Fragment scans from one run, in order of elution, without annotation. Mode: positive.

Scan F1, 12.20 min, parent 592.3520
MZ	norm. int. (%)
59.0519	57
89.0568	58
112.1189	88
132.1101	55
260.7636	55
357.3400	80
380.7592	72
381.2081	76
434.3468	51
435.8498	51
464.1928	52
539.5206	51
562.8760	52
563.3693	100

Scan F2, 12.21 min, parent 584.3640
MZ	norm. int. (%)
583.3884	2
583.8921	21
584.3835	100
584.5886	2

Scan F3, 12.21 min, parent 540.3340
MZ	norm. int. (%)
540.3549	100
540.5385	1

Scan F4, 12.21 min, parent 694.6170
MZ	norm. int. (%)
117.0869	4
173.1156	4
175.1391	10
177.1395	4
238.8134	4
309.2762	65
309.2876	59
310.2809	17
311.2973	100
312.3055	7
553.3473	4
619.3148	9
655.4297	4
675.4374	5

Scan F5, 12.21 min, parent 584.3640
MZ	norm. int. (%)
548.6174	100

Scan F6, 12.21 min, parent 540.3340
MZ	norm. int. (%)
540.3546	100

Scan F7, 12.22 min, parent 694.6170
MZ	norm. int. (%)
115.0782	6
117.0882	6
163.1210	5
233.1694	6
309.2693	34
309.2816	100
310.2805	26
311.2962	93
312.2950	9
376.0014	5
397.2630	5
447.3034	5
567.2896	8
628.4129	5

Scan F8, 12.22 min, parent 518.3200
MZ	norm. int. (%)
124.0858	100
461.3025	93

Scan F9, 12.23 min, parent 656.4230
MZ	norm. int. (%)
175.1378	58
200.1447	76
231.1056	58
401.2142	100
427.1695	60
615.4164	58

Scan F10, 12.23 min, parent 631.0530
MZ	norm. int. (%)
349.0271	82
372.2365	62
429.2823	61
445.2713	44
448.1409	49
477.1444	49
558.3895	52
561.7001	57
573.7783	79
584.3562	62
607.3154	49
611.7208	67
618.1465	100

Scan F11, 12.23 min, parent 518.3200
MZ	norm. int. (%)
518.3425	100
518.3995	1
518.6623	1

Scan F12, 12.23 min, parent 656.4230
MZ	norm. int. (%)
117.0914	97
171.1088	52
175.1323	100
380.1161	52
401.2167	53
622.6196	64
648.8718	55

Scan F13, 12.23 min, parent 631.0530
MZ	norm. int. (%)
145.1287	56
179.0798	88
186.1232	37
190.1604	38
233.1772	94
331.1915	69
399.8001	72
468.7939	40
472.2018	62
488.2084	60
534.3468	50
544.3965	100
552.4066	43
625.3101	75

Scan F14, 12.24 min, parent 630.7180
MZ	norm. int. (%)
175.1354	37
176.1402	33
232.1416	49
279.1023	31
305.1425	41
307.1796	100
345.2335	37
357.2237	38
359.2364	57
397.1821	35
436.9695	32
508.9756	41
590.4636	35
627.6906	57

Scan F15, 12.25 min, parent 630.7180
MZ	norm. int. (%)
76.0401	42
117.0905	46
329.2163	44
343.0948	55
394.3824	58
417.2547	44
471.2473	87
540.4981	37
558.8695	100
593.3177	94
599.4057	41
611.7434	48
612.0555	38
621.1251	38

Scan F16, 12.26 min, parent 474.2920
MZ	norm. int. (%)
85.0987	36
87.0431	30
96.9318	30
195.1001	35
257.1583	48
320.3404	41
338.9441	100
350.2100	35
400.2709	74
415.3506	30
434.2018	40

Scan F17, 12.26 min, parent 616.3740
MZ	norm. int. (%)
152.1118	47
159.1023	51
224.2384	66
324.6936	41
381.3419	31
383.1512	31
405.2235	43
481.3794	33
497.4012	37
497.5646	100
522.3591	48
574.4194	41
576.7180	33
577.2972	31

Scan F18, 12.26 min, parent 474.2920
MZ	norm. int. (%)
123.1203	36
403.2022	100
433.2464	42
434.2764	80
457.2992	40

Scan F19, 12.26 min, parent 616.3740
MZ	norm. int. (%)
181.0855	32
215.1470	40
284.1780	26
325.2387	26
333.1718	37
338.2436	24
349.7985	31
440.3541	26
482.8114	23
514.1055	23
537.4407	29
562.5681	29
564.7112	48
597.0551	100

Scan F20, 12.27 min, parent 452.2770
MZ	norm. int. (%)
108.9936	40
133.0893	34
137.0663	32
156.1369	32
189.1691	32
235.0130	62
267.1817	78
278.3026	48
281.1726	35
407.3234	71
410.2077	87
411.1776	42
411.2629	100
429.9681	39

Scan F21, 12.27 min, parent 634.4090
MZ	norm. int. (%)
430.4167	100
450.2734	78
574.3976	58
603.4097	64

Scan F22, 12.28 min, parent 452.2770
MZ	norm. int. (%)
96.0876	26
133.0863	39
173.1307	25
228.1422	38
357.1264	41
370.3016	45
370.3249	41
371.1674	88
372.3045	24
400.0237	34
411.1897	26
411.2227	36
411.2664	100
411.2838	51

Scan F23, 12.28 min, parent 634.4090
MZ	norm. int. (%)
89.0583	100
165.0287	92
605.8503	96

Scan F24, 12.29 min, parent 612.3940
MZ	norm. int. (%)
117.0960	99
215.1520	69
237.1667	94
348.3969	82
352.8693	100
424.7802	68
598.3956	81

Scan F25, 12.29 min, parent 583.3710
MZ	norm. int. (%)
89.0570	83
123.0871	69
133.0819	83
168.0746	58
219.2192	100
304.8856	58
326.1622	73
403.1101	58
463.2401	60
476.6576	69
515.2651	83
521.3984	65
563.0971	58
578.0399	88

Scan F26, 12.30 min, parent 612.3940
MZ	norm. int. (%)
103.0835	100
280.2265	66

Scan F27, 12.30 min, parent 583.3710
MZ	norm. int. (%)
140.0804	43
179.1008	54
187.1256	87
200.1001	53
270.2529	57
278.9540	88
290.2973	75
329.2000	100
399.2935	79
457.9373	44
542.3870	47
548.6066	65
568.7388	43
574.6683	57

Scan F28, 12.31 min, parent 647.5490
MZ	norm. int. (%)
525.2471	66
612.4043	100
639.2768	89

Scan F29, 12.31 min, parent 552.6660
MZ	norm. int. (%)
137.1002	43
138.0289	35
188.1045	32
208.0813	43
269.2221	57
310.3144	100
385.1790	32
402.2414	32
408.2526	55
437.3643	41
440.4233	36
448.7701	49
509.5938	44
541.9142	41

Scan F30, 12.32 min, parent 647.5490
MZ	norm. int. (%)
131.0663	48
221.1208	65
287.0976	61
288.1940	66
485.3557	58
588.3527	100
598.3715	90
607.2972	66
611.4395	48
612.4089	99
612.4302	77
612.9176	76
613.4156	82
632.6537	53

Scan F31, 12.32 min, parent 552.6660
MZ	norm. int. (%)
95.0914	70
97.1088	67
137.1022	67
173.1590	72
287.1133	98
291.2182	76
325.3057	78
355.0760	100
386.2389	100
433.3013	76
452.1139	61
511.3618	65
513.2589	65
529.8287	61

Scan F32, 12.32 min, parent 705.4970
MZ	norm. int. (%)
705.5115	100
705.7812	1
705.9635	1

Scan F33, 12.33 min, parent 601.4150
MZ	norm. int. (%)
117.0916	100
119.0983	24
165.0611	48
175.1319	59
189.0501	26
372.0142	46
389.2495	28
401.1445	51
487.2117	29
487.3142	32
494.3702	40
503.3772	38
520.2585	30
560.7858	25

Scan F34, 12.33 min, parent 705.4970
MZ	norm. int. (%)
705.4323	1
705.5099	100
705.9491	1

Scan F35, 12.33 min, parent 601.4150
MZ	norm. int. (%)
58.0416	27
59.0504	53
89.0693	29
159.1362	28
233.1719	63
256.1731	100
266.1807	99
433.1717	45
439.1372	43
467.9556	34
512.8712	29
561.3791	59
574.4001	41
582.7069	29

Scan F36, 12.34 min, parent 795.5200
MZ	norm. int. (%)
569.0582	1
595.3630	1
795.5270	100

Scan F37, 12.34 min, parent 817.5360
MZ	norm. int. (%)
307.1136	1
471.2278	1
561.5517	1
616.1830	1
618.8497	1
632.2122	1
691.1863	1
702.6086	1
707.5939	1
740.1700	1
786.7233	1
806.1458	1
817.5370	100

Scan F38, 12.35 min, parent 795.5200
MZ	norm. int. (%)
117.0975	1
175.1394	1
780.7952	1
795.5255	100

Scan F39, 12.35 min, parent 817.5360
MZ	norm. int. (%)
103.0789	1
133.0810	1
137.1036	1
221.1452	1
281.1493	1
473.2990	1
565.8145	1
647.0984	1
687.9316	1
743.9765	1
757.5441	1
780.0558	1
803.1940	1
817.5388	100

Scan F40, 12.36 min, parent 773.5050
MZ	norm. int. (%)
470.2447	1
563.9597	1
578.4796	1
670.7698	1
717.9369	1
773.5128	100

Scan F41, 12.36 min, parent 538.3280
MZ	norm. int. (%)
115.0506	83
182.0851	62
196.1701	83
301.0870	98
384.8727	87
394.2214	62
404.2371	64
405.1405	66
415.8144	72
421.7107	60
422.1515	85
479.2736	100
507.3108	62
528.2756	79

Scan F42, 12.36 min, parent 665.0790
MZ	norm. int. (%)
364.4090	22
451.0968	57
471.2817	68
473.0230	38
522.5355	25
522.8373	39
563.5323	35
574.0485	31
603.3879	25
612.9130	46
621.7228	24
641.6714	37
649.4089	23
652.3260	100

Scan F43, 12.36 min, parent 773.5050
MZ	norm. int. (%)
175.1284	1
210.9870	1
678.1729	1
747.3224	1
773.5099	100

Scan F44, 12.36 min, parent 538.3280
MZ	norm. int. (%)
254.1037	37
327.2150	29
340.2306	28
342.1696	28
350.2405	28
419.6901	33
424.0768	59
428.3126	28
436.0472	36
471.2325	100
471.2620	62
495.3758	32
498.2879	29
520.8552	58

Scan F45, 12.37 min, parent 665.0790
MZ	norm. int. (%)
107.0904	77
170.1163	40
309.2781	68
311.1793	73
361.9496	45
427.0412	57
443.2385	34
496.4915	71
535.0990	39
589.3360	100
603.5427	38
603.7127	43
623.3915	38
646.6582	66

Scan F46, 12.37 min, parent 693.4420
MZ	norm. int. (%)
117.0991	47
249.1850	58
303.1398	40
363.2143	52
406.2190	46
435.2027	48
437.2143	73
504.3273	44
505.3426	99
505.3613	100
506.3600	43
608.9779	49
618.1711	41
684.5112	54

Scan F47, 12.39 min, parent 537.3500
MZ	norm. int. (%)
117.0898	40
154.0695	38
197.0906	69
208.1372	44
213.0456	41
235.0955	81
281.3055	43
357.1541	100
365.7002	50
420.3478	50
427.2615	62
471.2471	40
493.2224	43
496.1469	66

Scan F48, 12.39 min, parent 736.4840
MZ	norm. int. (%)
644.4498	1
736.4927	100

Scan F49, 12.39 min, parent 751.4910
MZ	norm. int. (%)
257.1164	1
304.2423	1
395.2195	1
403.0585	1
435.2077	1
538.3840	1
751.4986	100

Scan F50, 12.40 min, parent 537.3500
MZ	norm. int. (%)
59.0520	49
148.1305	51
187.0680	49
207.1407	67
285.0831	42
299.3077	100
327.2568	61
369.3125	72
414.8013	52
426.1224	63
449.7891	88
456.3848	42
471.2549	84
497.3454	99

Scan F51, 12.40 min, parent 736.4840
MZ	norm. int. (%)
670.4449	1
696.3871	1
736.4926	100

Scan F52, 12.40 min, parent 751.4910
MZ	norm. int. (%)
488.1471	1
513.4417	1
581.3053	1
710.3969	1
751.4974	100

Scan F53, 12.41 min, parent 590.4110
MZ	norm. int. (%)
59.0545	100
102.1007	22
108.0833	64
112.1095	36
117.0909	56
137.1026	39
159.1384	35
175.1341	66
255.0839	19
367.2840	41
380.1793	22
522.8286	33
523.4153	20
590.4115	27

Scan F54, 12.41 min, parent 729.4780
MZ	norm. int. (%)
89.0637	1
231.1250	1
363.2743	1
407.1590	1
429.2431	1
453.2789	1
464.1604	1
483.3654	1
522.3989	1
589.5151	1
592.8635	1
647.6399	1
707.4825	1
729.4836	100

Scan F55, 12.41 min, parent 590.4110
MZ	norm. int. (%)
59.0486	22
87.0454	26
99.0787	23
112.1088	25
112.1175	24
115.0743	24
117.0921	80
175.1302	83
264.1718	34
334.2364	29
399.2407	24
479.3629	42
523.2585	25
590.4182	100

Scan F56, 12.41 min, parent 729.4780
MZ	norm. int. (%)
87.0459	2
104.1069	1
175.1345	1
267.1874	1
435.2280	1
467.3586	1
471.3557	1
501.3596	1
528.6044	2
597.4484	1
669.4205	1
682.4472	1
689.4262	1
729.4851	100

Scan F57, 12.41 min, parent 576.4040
MZ	norm. int. (%)
161.1360	40
168.9463	38
175.1351	53
266.1483	100
275.1935	39
277.1451	39
277.2586	36
323.2426	65
377.3162	46
447.3553	40
455.2862	43
477.3331	47
493.5324	38
536.3935	98

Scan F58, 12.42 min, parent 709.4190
MZ	norm. int. (%)
147.1087	2
200.1424	3
215.1425	1
388.2025	1
441.3250	2
468.2748	1
468.2979	1
468.7737	1
507.0606	1
536.4514	1
580.1952	1
610.3007	1
691.4321	1
709.4285	100

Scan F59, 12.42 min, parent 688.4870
MZ	norm. int. (%)
125.0947	8
171.0987	12
200.1553	10
227.1292	58
397.2229	100
398.2297	7
415.2284	58
415.2437	32
416.2350	13
483.3704	68
484.3707	19
653.4629	76
654.4698	43
654.5007	11

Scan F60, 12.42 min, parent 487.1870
MZ	norm. int. (%)
103.0777	93
122.9481	100
148.0668	38
277.0904	41
285.0494	45
361.3409	48
371.3017	56
431.1184	36
436.2577	82
447.3195	36
451.3598	42
452.3579	63
453.2895	47
481.8770	40

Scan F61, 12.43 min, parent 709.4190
MZ	norm. int. (%)
89.0657	35
117.1016	31
191.1310	26
215.1483	100
244.1613	48
281.2047	48
311.2946	26
468.7647	33
615.3282	29
635.4379	31
637.8555	27
647.3976	36
668.5790	44
683.3862	33

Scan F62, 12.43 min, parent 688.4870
MZ	norm. int. (%)
227.1225	13
227.1337	23
227.1429	13
397.2224	100
398.2184	12
415.2335	74
416.2321	15
483.3712	56
484.3703	20
639.4232	15
653.4526	22
653.4939	13
654.4663	38
688.4821	25

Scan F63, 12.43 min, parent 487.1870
MZ	norm. int. (%)
141.9827	44
163.0760	46
217.0954	40
282.2491	50
304.2144	38
308.2305	49
327.7308	43
334.6777	100
379.1494	85
405.2773	53
405.3689	44
426.4664	40
444.3456	40
447.2302	40

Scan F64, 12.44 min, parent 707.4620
MZ	norm. int. (%)
108.0882	1
117.0878	1
191.1260	1
210.1566	1
248.1327	1
591.3716	1
665.7711	1
707.4723	100

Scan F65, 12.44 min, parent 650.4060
MZ	norm. int. (%)
100.1131	94
100.1232	54
303.1615	35
396.3824	37
429.2915	52
450.1704	37
450.9668	37
491.3447	41
504.9910	58
550.3157	100
566.7074	96
568.9894	37
583.8949	89
631.0699	43

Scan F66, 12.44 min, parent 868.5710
MZ	norm. int. (%)
209.1426	4
425.3030	1
520.7206	2
592.8573	1
627.2884	2
749.1067	2
765.0816	1
777.5613	2
816.4814	1
822.4459	2
823.5288	2
845.7074	1
860.8969	2
868.5703	100

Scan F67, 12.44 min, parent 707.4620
MZ	norm. int. (%)
387.2849	1
707.4722	100

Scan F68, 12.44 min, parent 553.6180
MZ	norm. int. (%)
89.0598	87
169.1024	93
208.2126	83
281.8391	63
298.1057	100
322.1165	85
325.2603	72
327.1920	65
391.2369	78
466.3607	87
472.4336	67
481.3369	85
482.3639	80
509.0766	72

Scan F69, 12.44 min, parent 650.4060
MZ	norm. int. (%)
157.1029	36
203.1621	53
305.1708	35
396.2122	37
399.2386	54
433.2826	40
523.3597	100
595.3427	33
615.4851	70
623.5289	35
630.7252	49
632.3658	32
633.4692	67
636.7004	58

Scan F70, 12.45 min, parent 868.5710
MZ	norm. int. (%)
177.1123	2
450.3196	1
520.8696	2
622.4802	2
651.0355	1
676.3316	2
700.5809	2
791.5136	1
793.3896	1
802.8699	1
828.4864	2
853.4666	2
864.2494	3
868.5730	100

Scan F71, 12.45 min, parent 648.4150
MZ	norm. int. (%)
59.0556	7
100.1206	6
123.0382	7
233.8093	7
250.1839	8
283.1732	5
326.6504	8
424.2693	7
489.2994	6
496.3253	13
540.6237	5
607.3864	10
637.1021	6
648.4166	100

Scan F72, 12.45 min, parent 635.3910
MZ	norm. int. (%)
82.9519	79
115.0874	67
233.1764	81
311.1129	52
395.6752	60
407.3594	58
423.1746	83
447.3771	73
474.7009	60
514.0018	90
556.3542	58
608.3942	100
617.4550	50
624.8620	63

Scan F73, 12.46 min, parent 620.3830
MZ	norm. int. (%)
145.1159	64
160.0405	64
186.1188	84
272.2516	59
309.2229	82
399.2796	64
451.3788	100
453.2065	91
462.3090	59
485.4084	59
534.7554	75
543.7520	80
567.3751	59
602.4142	61

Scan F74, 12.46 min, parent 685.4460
MZ	norm. int. (%)
89.0620	74
137.1047	65
161.1213	98
175.1326	100
234.1837	70
236.1590	72
240.1724	70
343.8044	72
367.1905	74
370.2368	61
439.3185	61
513.3848	67
612.9172	62
668.6035	96

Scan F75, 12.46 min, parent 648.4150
MZ	norm. int. (%)
184.1192	6
276.1533	7
292.2097	7
302.2835	6
303.2033	10
391.0314	19
403.2480	6
417.2516	10
455.3061	9
588.6898	7
595.3677	7
629.9198	9
631.3112	8
648.4176	100

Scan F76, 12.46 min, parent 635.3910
MZ	norm. int. (%)
59.0515	61
186.1258	95
231.0864	42
250.1933	100
285.1135	51
358.8000	46
377.2652	51
493.2998	44
498.4185	84
538.4926	53
569.7339	84
596.6107	61
600.4218	44
623.8320	56

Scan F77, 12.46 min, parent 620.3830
MZ	norm. int. (%)
115.0771	30
175.1363	92
189.0692	21
336.0836	22
343.2451	23
349.2658	100
412.2679	33
522.5146	28
531.2656	30
548.9865	24
577.8513	38
580.3149	33
583.0078	39
588.3088	25

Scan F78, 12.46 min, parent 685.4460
MZ	norm. int. (%)
59.0539	40
133.0937	39
356.0702	52
362.2575	40
431.5183	40
501.2930	66
531.2458	53
582.3096	48
594.3956	100
631.5817	75
636.9786	43
650.3091	39

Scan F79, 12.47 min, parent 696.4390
MZ	norm. int. (%)
67.0184	5
175.1360	5
186.1324	5
208.1369	5
237.1580	4
273.1794	10
311.2942	100
311.3119	21
312.2936	4
331.2108	7
442.2534	5
550.4437	6
597.3087	4
662.4575	5

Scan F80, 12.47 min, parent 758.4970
MZ	norm. int. (%)
159.1437	1
183.1438	2
184.0762	1
193.1432	2
260.1767	1
279.1857	1
450.6662	1
472.2488	1
597.3248	1
618.9169	1
653.4394	1
729.9868	2
751.5126	1
758.5040	100

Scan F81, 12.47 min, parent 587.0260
MZ	norm. int. (%)
271.1973	5
305.1023	6
387.2902	5
388.3057	6
393.2144	7
427.3028	5
429.2870	5
457.3301	6
499.7352	6
531.8867	5
569.2451	4
571.6848	6
581.6023	8
587.0292	100

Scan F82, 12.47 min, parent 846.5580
MZ	norm. int. (%)
133.0851	1
288.1986	1
305.2447	2
347.3146	2
443.2739	1
461.3674	1
541.3853	1
560.0922	2
588.8082	2
707.4459	1
735.0220	1
804.9727	1
826.5169	1
846.5571	100

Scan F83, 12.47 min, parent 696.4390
MZ	norm. int. (%)
186.1313	14
208.1305	6
233.1749	7
239.1890	9
266.1917	6
271.1969	10
299.1943	4
302.1835	7
311.2956	100
312.2974	28
386.2572	7
622.8805	4
663.7327	5
696.4350	5

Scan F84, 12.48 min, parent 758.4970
MZ	norm. int. (%)
103.0776	1
115.0812	1
162.1212	1
173.1197	1
217.1299	1
506.8505	1
570.3461	2
589.6013	2
593.3810	1
648.4613	2
724.4487	1
729.4872	2
729.9915	2
758.5067	100

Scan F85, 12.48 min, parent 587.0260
MZ	norm. int. (%)
87.0427	41
273.1035	63
291.1927	65
319.1759	100
321.1664	58
345.1725	58
494.3231	46
498.9928	51
502.2278	51
512.3073	55
523.5041	45
539.0121	54
575.4501	41
576.1503	70

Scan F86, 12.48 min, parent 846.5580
MZ	norm. int. (%)
106.9702	3
163.1517	2
173.1177	1
239.2005	2
299.8474	1
400.1560	2
535.4769	2
572.9280	2
586.3661	2
780.5185	2
787.5197	1
805.4861	3
819.6653	2
846.5547	100

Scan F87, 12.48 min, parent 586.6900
MZ	norm. int. (%)
90.0704	48
122.9470	55
186.1225	94
209.1203	61
295.1908	67
313.2743	69
420.3652	53
426.8362	50
458.2302	100
488.4361	50
546.2391	67
549.9422	53
569.0402	57
569.3173	84

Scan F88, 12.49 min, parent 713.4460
MZ	norm. int. (%)
117.0902	64
173.1154	44
173.1295	48
175.1313	62
233.1948	36
285.2823	62
463.9753	41
490.0110	82
513.3163	37
585.8652	71
610.9647	52
685.4738	47
693.1237	100
694.7657	37

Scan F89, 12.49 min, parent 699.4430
MZ	norm. int. (%)
123.1153	1
132.9888	1
203.1310	1
239.2401	2
427.1838	1
543.4956	2
623.6132	1
631.4808	1
661.4207	5
661.6661	1
666.0638	1
671.9331	1
682.6293	1
699.4529	100

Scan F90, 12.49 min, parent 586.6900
MZ	norm. int. (%)
209.1916	64
256.2002	62
292.1667	82
318.2169	62
423.2118	100
424.2450	72
458.2365	80
468.7859	72
489.3702	68
500.9754	94
529.1860	78
550.4781	78
564.5062	68
571.5883	92

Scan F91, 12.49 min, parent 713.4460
MZ	norm. int. (%)
89.0571	3
147.0032	2
155.1142	4
231.1526	3
242.2099	2
415.2693	2
431.2138	2
496.8670	3
627.3981	3
657.7875	3
665.9133	2
688.8697	3
709.3433	2
713.4523	100

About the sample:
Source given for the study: cover crops
Preparation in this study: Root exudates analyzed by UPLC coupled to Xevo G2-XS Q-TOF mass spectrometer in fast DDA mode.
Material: root exudate
Dataset: CoverCrop RootExudates LCMS/MS DDA
